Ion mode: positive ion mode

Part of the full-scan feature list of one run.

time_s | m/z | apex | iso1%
1001 | 171.144 | 1.2e1 | -
1002 | 102.085 | 3.7e1 | -
1002 | 105.955 | 1.2e1 | -
1002 | 199.177 | 7.1e0 | -
1002 | 112.087 | 4.1e0 | -
1002 | 178.032 | 2.0e0 | -
1003 | 188.960 | 2.0e0 | -
1005 | 108.904 | 1.2e1 | -
1005 | 139.988 | 4.1e0 | -
1005 | 280.154 | 4.1e0 | -
1009 | 144.981 | 3.2e1 | -
1012 | 129.062 | 5.1e0 | -
1012 | 190.957 | 4.1e0 | -
1014 | 136.017 | 6.1e0 | -
1014 | 100.072 | 3.0e0 | -
1015 | 149.022 | 5.1e0 | -
1016 | 612.187 | 2.3e1 | -
1019 | 106.908 | 8.7e0 | -
1020 | 147.931 | 3.2e1 | -
1021 | 236.969 | 1.2e1 | -
1022 | 484.384 | 7.1e0 | -
1022 | 143.091 | 3.0e0 | -
1022 | 195.121 | 2.0e0 | -
1023 | 108.081 | 4.1e0 | -
1024 | 171.144 | 1.2e1 | -
1025 | 391.287 | 1.4e1 | -
1025 | 170.092 | 1.1e1 | -
1025 | 116.105 | 4.1e0 | -
1025 | 115.085 | 3.0e0 | -
1026 | 103.957 | 2.4e1 | -
1026 | 236.959 | 1.4e1 | -
1026 | 234.962 | 1.0e1 | -
1026 | 251.170 | 3.0e0 | -
1027 | 101.965 | 4.1e0 | -
1028 | 146.979 | 1.5e1 | -
1030 | 144.982 | 2.6e1 | -
1030 | 108.906 | 1.1e1 | -
1030 | 136.023 | 1.0e1 | -
1031 | 105.953 | 1.1e1 | -
1031 | 187.125 | 5.1e0 | -
1033 | 146.984 | 1.7e1 | -
1033 | 228.196 | 1.2e1 | -
1033 | 108.900 | 9.1e0 | -
1033 | 103.096 | 6.1e0 | -
1033 | 124.083 | 4.1e0 | -
1036 | 147.934 | 2.6e1 | -
1037 | 113.105 | 3.0e0 | -
1038 | 116.112 | 2.0e0 | -
1039 | 120.056 | 6.1e0 | -
1042 | 149.934 | 3.6e1 | -
1042 | 106.907 | 1.2e1 | -
1042 | 103.087 | 6.1e0 | -
1043 | 338.330 | 9.2e0 | -
1044 | 143.958 | 5.1e0 | -
1044 | 188.959 | 3.0e0 | -
1047 | 100.507 | 4.1e0 | -
1048 | 100.086 | 4.1e0 | -
1049 | 178.032 | 3.0e0 | -
1050 | 147.933 | 3.4e1 | -
1050 | 194.952 | 3.0e0 | -
1052 | 171.145 | 1.0e1 | -
1053 | 103.959 | 1.5e1 | -
1053 | 142.095 | 1.1e1 | -
1054 | 106.902 | 1.3e1 | -
1055 | 146.980 | 1.1e1 | -
1055 | 108.906 | 1.0e1 | -
1055 | 130.161 | 5.1e0 | -
1056 | 112.086 | 1.9e1 | -
1056 | 103.134 | 6.1e0 | -
1056 | 136.022 | 3.5e0 | -
1058 | 108.080 | 1.2e1 | -
1058 | 122.055 | 6.8e0 | -
1058 | 110.095 | 4.1e0 | -
1059 | 188.954 | 5.7e0 | -
1061 | 371.274 | 1.2e1 | -
1062 | 357.256 | 2.6e1 | -
1062 | 445.299 | 1.8e1 | -
1062 | 536.159 | 9.1e0 | -
1062 | 537.170 | 6.0e0 | -
1062 | 556.761 | 4.1e0 | -
1063 | 362.925 | 2.5e1 | -
1063 | 264.931 | 1.1e1 | -
1063 | 400.903 | 1.0e1 | -
1064 | 566.884 | 2.7e1 | -
1064 | 498.901 | 2.5e1 | -
1064 | 799.160 | 1.7e1 | -
1064 | 128.954 | 6.1e0 | -
1065 | 699.219 | 1.8e1 | -
1065 | 820.756 | 7.1e0 | -
1066 | 700.201 | 8.1e0 | -
1066 | 577.391 | 6.1e0 | -
1071 | 195.994 | 2.7e1 | -
1072 | 208.937 | 2.4e1 | -
1072 | 264.871 | 1.8e1 | -
1073 | 158.002 | 3.8e1 | -
1073 | 131.930 | 2.7e1 | -
1074 | 330.791 | 2.8e1 | -
1074 | 172.964 | 2.5e1 | -
1074 | 218.866 | 2.3e1 | -
1074 | 188.428 | 1.9e1 | -
1075 | 361.797 | 3.4e1 | -
1075 | 419.779 | 2.6e1 | -
1076 | 100.957 | 3.9e1 | -
1076 | 131.971 | 3.1e1 | -
1076 | 425.785 | 3.0e1 | -
1076 | 489.710 | 2.4e1 | -
1076 | 208.418 | 1.9e1 | -
1076 | 600.625 | 1.6e1 | -
1076 | 100.929 | 1.4e1 | -
1077 | 244.866 | 3.2e1 | -
1077 | 484.700 | 3.0e1 | -
1077 | 595.633 | 2.6e1 | -
1077 | 217.860 | 2.2e1 | -
1078 | 493.692 | 2.8e1 | -
1078 | 110.016 | 2.6e1 | -
1078 | 127.456 | 2.0e1 | -
1078 | 742.517 | 1.4e1 | -
1079 | 830.454 | 2.2e1 | -
1079 | 184.920 | 2.1e1 | -
1079 | 321.887 | 1.7e1 | -
1079 | 756.515 | 1.6e1 | -
1079 | 195.914 | 1.5e1 | -
1080 | 477.682 | 4.2e1 | -
1080 | 476.685 | 3.8e1 | -
1080 | 642.596 | 3.5e1 | -
1080 | 519.677 | 3.4e1 | -
1080 | 712.543 | 3.1e1 | -
1080 | 103.961 | 2.4e1 | -
1080 | 511.679 | 2.3e1 | -
1080 | 475.690 | 2.0e1 | -
1080 | 575.633 | 1.7e1 | -
1081 | 274.857 | 4.1e1 | -
1081 | 201.006 | 3.2e1 | -
1081 | 639.598 | 2.9e1 | -
1081 | 520.667 | 2.9e1 | -
1081 | 418.777 | 2.8e1 | -
1081 | 398.764 | 2.7e1 | -
1081 | 705.547 | 2.4e1 | -
1081 | 556.691 | 2.4e1 | -
1081 | 491.689 | 2.2e1 | -
1081 | 714.530 | 2.1e1 | -
1081 | 743.508 | 2.1e1 | -
1081 | 815.440 | 1.5e1 | -
1082 | 329.838 | 3.5e1 | -
1082 | 521.673 | 3.3e1 | -
1082 | 682.570 | 2.6e1 | -
1082 | 787.476 | 2.0e1 | -
1083 | 296.869 | 2.9e1 | -
1083 | 413.776 | 2.4e1 | -
1083 | 780.481 | 2.3e1 | -
1083 | 814.451 | 2.2e1 | -
1083 | 488.684 | 2.0e1 | -
1083 | 713.526 | 1.6e1 | -
1084 | 399.743 | 2.4e1 | -
1084 | 709.540 | 2.1e1 | -
1084 | 776.489 | 1.8e1 | -
1084 | 431.726 | 1.8e1 | -
1084 | 752.515 | 1.6e1 | -
1084 | 846.427 | 1.6e1 | -
1084 | 842.414 | 1.5e1 | -
1086 | 550.637 | 3.6e1 | -
1086 | 274.860 | 3.0e1 | -
1086 | 544.657 | 2.3e1 | -
1086 | 782.488 | 2.0e1 | -
1087 | 405.748 | 3.1e1 | -
1087 | 546.650 | 2.5e1 | -
1087 | 640.601 | 2.4e1 | -
1087 | 297.867 | 2.4e1 | -
1087 | 421.771 | 2.2e1 | -
1088 | 420.767 | 2.1e1 | -
1088 | 433.740 | 2.0e1 | -
1088 | 377.838 | 2.0e1 | -
1088 | 485.714 | 1.9e1 | -
1088 | 770.508 | 1.8e1 | -
1088 | 435.771 | 1.8e1 | -
1088 | 657.564 | 1.7e1 | -
1088 | 570.649 | 1.5e1 | -
1088 | 502.685 | 1.1e1 | -
1089 | 400.748 | 2.7e1 | -
1089 | 398.749 | 2.2e1 | -
1089 | 549.645 | 2.0e1 | -
1089 | 661.563 | 1.8e1 | -
1089 | 673.569 | 1.6e1 | -
1089 | 828.441 | 1.6e1 | -
1090 | 156.965 | 3.3e1 | -
1090 | 388.902 | 1.4e1 | -
1090 | 721.522 | 1.1e1 | -
1091 | 124.954 | 2.8e1 | -
1091 | 440.759 | 2.6e1 | -
1091 | 379.834 | 1.8e1 | -
1091 | 680.573 | 1.7e1 | -
1091 | 578.618 | 1.4e1 | -
1092 | 527.654 | 1.0e1 | -
1093 | 100.957 | 2.0e1 | -
1093 | 630.582 | 1.0e1 | -
1093 | 726.539 | 1.0e1 | -
1094 | 380.837 | 3.7e1 | -
1094 | 521.664 | 1.9e1 | -
1094 | 337.813 | 1.6e1 | -
1094 | 131.970 | 1.6e1 | -
1094 | 708.543 | 1.1e1 | -
1095 | 382.837 | 3.8e1 | -
1095 | 383.842 | 3.0e1 | -
1095 | 124.958 | 1.6e1 | -
1095 | 543.637 | 1.6e1 | -
1095 | 236.937 | 1.4e1 | -
1096 | 905.419 | 9.8e0 | -
1097 | 381.835 | 2.4e1 | -
1097 | 201.007 | 1.2e1 | -
1097 | 153.956 | 8.8e0 | -
1098 | 390.891 | 1.4e1 | -
1098 | 488.744 | 1.3e1 | -
1098 | 271.862 | 1.2e1 | -
1099 | 383.834 | 3.5e1 | -
1099 | 449.776 | 2.2e1 | -
1099 | 289.884 | 1.4e1 | -
1099 | 597.649 | 8.8e0 | -
1101 | 126.967 | 1.8e1 | -
1101 | 597.636 | 8.1e0 | -
1102 | 660.570 | 9.1e0 | -
1103 | 142.992 | 2.5e1 | -
1103 | 155.970 | 1.4e1 | -
1103 | 183.961 | 7.1e0 | -
1104 | 380.833 | 3.0e1 | -
1104 | 146.956 | 1.8e1 | -
1104 | 604.634 | 8.1e0 | -
1104 | 663.585 | 7.1e0 | -
1105 | 405.738 | 2.0e1 | -
1105 | 255.852 | 1.5e1 | -
1105 | 374.842 | 9.1e0 | -
1105 | 116.972 | 7.1e0 | -
1106 | 385.845 | 1.7e1 | -
1106 | 344.819 | 9.1e0 | -
1107 | 306.885 | 2.7e1 | -
1107 | 281.049 | 2.5e1 | -
1107 | 377.847 | 1.3e1 | -
1107 | 248.859 | 1.3e1 | -
1107 | 124.954 | 1.2e1 | -
1107 | 110.974 | 1.2e1 | -
1109 | 444.759 | 2.0e1 | -
1109 | 330.843 | 1.6e1 | -
1109 | 161.968 | 1.4e1 | -
1109 | 433.752 | 1.2e1 | -
1110 | 157.996 | 6.1e0 | -
1111 | 382.838 | 2.9e1 | -
1111 | 147.947 | 2.6e1 | -
1111 | 329.846 | 1.1e1 | -
1111 | 392.895 | 8.1e0 | -
1112 | 301.847 | 1.8e1 | -
1112 | 163.937 | 1.4e1 | -
1112 | 116.948 | 8.1e0 | -
1112 | 282.053 | 7.1e0 | -
1112 | 127.969 | 5.1e0 | -
1113 | 383.839 | 2.6e1 | -
1113 | 384.842 | 2.0e1 | -
1113 | 126.971 | 1.6e1 | -
1113 | 100.958 | 1.4e1 | -
1114 | 381.828 | 2.3e1 | -
1114 | 260.877 | 1.7e1 | -
1114 | 103.961 | 1.5e1 | -
1114 | 445.755 | 1.3e1 | -
1114 | 113.941 | 1.1e1 | -
1114 | 269.860 | 7.1e0 | -
1114 | 107.954 | 7.1e0 | -
1115 | 159.963 | 2.9e1 | -
1115 | 195.912 | 1.7e1 | -
1115 | 656.596 | 9.1e0 | -
1116 | 142.989 | 4.0e1 | -
1116 | 385.831 | 2.1e1 | -
1116 | 108.962 | 1.4e1 | -
1116 | 409.750 | 1.4e1 | -
1116 | 388.840 | 1.3e1 | -
1117 | 302.857 | 2.3e1 | -
1117 | 301.854 | 2.1e1 | -
1117 | 262.850 | 1.3e1 | -
1118 | 144.965 | 1.9e1 | -
1118 | 161.968 | 1.7e1 | -
1118 | 178.994 | 9.1e0 | -
1119 | 339.807 | 1.3e1 | -
1119 | 276.877 | 1.2e1 | -
1120 | 343.808 | 1.3e1 | -
1120 | 308.888 | 1.0e1 | -
1121 | 142.962 | 1.7e1 | -
1121 | 443.767 | 1.2e1 | -
1122 | 297.081 | 3.5e1 | -
1122 | 448.762 | 1.4e1 | -
1122 | 116.951 | 1.4e1 | -
1122 | 100.974 | 1.2e1 | -
1122 | 100.505 | 1.1e1 | -
1123 | 103.962 | 1.3e1 | -
1123 | 117.981 | 1.1e1 | -
1123 | 109.970 | 8.1e0 | -
1124 | 100.963 | 1.5e1 | -
1124 | 401.731 | 9.1e0 | -
1125 | 410.786 | 1.3e1 | -
1126 | 388.899 | 1.0e1 | -
1126 | 492.752 | 9.1e0 | -
1127 | 382.841 | 2.2e1 | -
1128 | 112.957 | 1.5e1 | -
1128 | 444.754 | 1.4e1 | -
1128 | 155.004 | 1.1e1 | -
1128 | 495.721 | 8.1e0 | -
1130 | 102.965 | 9.1e0 | -
1131 | 144.961 | 1.8e1 | -
1132 | 221.082 | 1.5e1 | -
1132 | 103.958 | 1.3e1 | -
1132 | 223.989 | 8.6e0 | -
1132 | 334.823 | 8.1e0 | -
1132 | 163.970 | 7.6e0 | -
1133 | 223.062 | 1.8e1 | -
1133 | 339.811 | 1.6e1 | -
1134 | 153.963 | 9.1e0 | -
1134 | 548.657 | 8.1e0 | -
1136 | 156.967 | 1.1e1 | -
1136 | 126.965 | 1.0e1 | -
1137 | 146.956 | 1.9e1 | -
1137 | 291.823 | 1.5e1 | -
1137 | 306.883 | 1.4e1 | -
1137 | 338.810 | 1.1e1 | -
1138 | 519.691 | 6.1e0 | -
1139 | 142.989 | 4.1e1 | -
1139 | 159.968 | 1.7e1 | -
1139 | 195.911 | 1.3e1 | -
1140 | 281.046 | 2.5e1 | -
1140 | 265.861 | 1.5e1 | -
1140 | 102.970 | 9.9e0 | -
1140 | 128.032 | 9.1e0 | -
1140 | 286.857 | 7.1e0 | -
1140 | 153.955 | 6.1e0 | -
1140 | 102.950 | 5.2e0 | -
1141 | 130.967 | 2.3e1 | -
1141 | 345.814 | 1.1e1 | -
1142 | 100.961 | 1.4e1 | -
1142 | 207.160 | 5.1e0 | -
1143 | 108.961 | 1.5e1 | -
1143 | 384.838 | 1.4e1 | -
1143 | 101.093 | 7.1e0 | -
1144 | 135.944 | 1.8e1 | -
1144 | 265.866 | 1.5e1 | -
1144 | 402.753 | 1.1e1 | -
1144 | 120.939 | 3.0e0 | -
1144 | 712.555 | 3.0e0 | -
1145 | 691.583 | 5.1e0 | -
1146 | 118.941 | 1.1e1 | -
1146 | 236.943 | 8.1e0 | -
1146 | 106.992 | 5.8e0 | -
1146 | 781.515 | 3.0e0 | -
1147 | 383.837 | 1.7e1 | -
1147 | 221.079 | 1.5e1 | -
1147 | 155.000 | 1.0e1 | -
1147 | 391.282 | 9.1e0 | -
1148 | 113.960 | 2.4e1 | -
1148 | 100.957 | 1.8e1 | -
1149 | 109.965 | 8.2e0 | -
1150 | 159.961 | 1.2e1 | -
1150 | 117.979 | 1.0e1 | -
1150 | 378.830 | 1.0e1 | -
1150 | 363.816 | 6.1e0 | -
1151 | 113.940 | 1.3e1 | -
1151 | 458.738 | 7.1e0 | -
1151 | 100.507 | 4.8e0 | -
1152 | 146.954 | 2.2e1 | -
1152 | 263.858 | 7.7e0 | -
1153 | 360.832 | 6.7e0 | -
1153 | 397.891 | 4.1e0 | -
1154 | 135.947 | 1.7e1 | -
1154 | 128.029 | 1.1e1 | -
1154 | 171.152 | 7.1e0 | -
1154 | 105.959 | 5.1e0 | -
1155 | 283.852 | 1.1e1 | -
1156 | 146.958 | 1.4e1 | -
1156 | 687.556 | 6.1e0 | -
1157 | 182.964 | 3.3e1 | -
1157 | 127.963 | 6.1e0 | -
1158 | 510.727 | 8.1e0 | -
1158 | 118.946 | 7.2e0 | -
1158 | 223.992 | 6.1e0 | -
1158 | 163.967 | 5.6e0 | -
1159 | 135.943 | 1.8e1 | -
1159 | 490.743 | 1.0e1 | -
1160 | 183.969 | 1.5e1 | -
1160 | 282.049 | 1.1e1 | -
1161 | 385.831 | 1.3e1 | -
1161 | 142.959 | 1.3e1 | -
1161 | 519.675 | 1.0e1 | -
1162 | 339.814 | 2.1e1 | -
1162 | 102.958 | 1.4e1 | -
1162 | 391.286 | 9.1e0 | -
1162 | 109.967 | 6.1e0 | -
1163 | 140.952 | 2.3e1 | -
1163 | 533.782 | 4.1e0 | -
1165 | 236.940 | 1.2e1 | -
1165 | 107.950 | 6.1e0 | -
